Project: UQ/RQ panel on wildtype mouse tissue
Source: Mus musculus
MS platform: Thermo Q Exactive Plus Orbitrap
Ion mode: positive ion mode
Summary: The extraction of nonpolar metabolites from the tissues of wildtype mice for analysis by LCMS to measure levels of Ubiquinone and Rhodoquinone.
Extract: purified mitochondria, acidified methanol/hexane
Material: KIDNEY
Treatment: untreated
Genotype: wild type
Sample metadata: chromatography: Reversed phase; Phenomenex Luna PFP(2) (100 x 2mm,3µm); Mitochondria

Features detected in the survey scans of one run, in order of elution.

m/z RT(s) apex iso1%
952.772 42 3.6e4 -
731.608 42 7.8e4 -
666.399 42 3.9e4 -
872.710 42 7.0e4 -
722.608 42 6.7e4 -
610.247 42 6.1e4 -
765.620 42 4.0e4 -
616.186 42 5.8e4 30
903.572 42 5.3e4 -
635.540 43 8.3e4 -
800.663 43 3.7e4 -
817.725 43 9.4e4 -
733.561 43 6.5e4 -
865.596 43 5.9e4 -
792.279 43 4.7e4 -
914.574 43 4.2e4 -
833.715 43 3.9e4 -
861.543 43 4.2e4 -
823.622 43 3.5e4 -
864.587 43 9.5e4 -
863.572 43 9.3e4 -
927.755 43 8.9e4 36
931.614 43 6.5e4 -
881.602 43 1.2e5 -
817.575 43 1.1e5 -
802.691 43 9.9e4 -
839.529 43 6.5e4 -
862.642 43 6.1e4 -
873.714 43 4.2e4 -
924.735 43 6.0e4 -
958.525 43 4.1e4 -
882.583 43 4.1e4 -
876.552 43 1.2e5 -
883.531 43 7.5e4 -
834.249 43 3.9e4 -
879.573 43 3.4e4 -
833.580 44 1.0e5 -
878.582 44 6.5e4 -
908.602 44 4.6e4 -
935.534 44 3.5e4 -
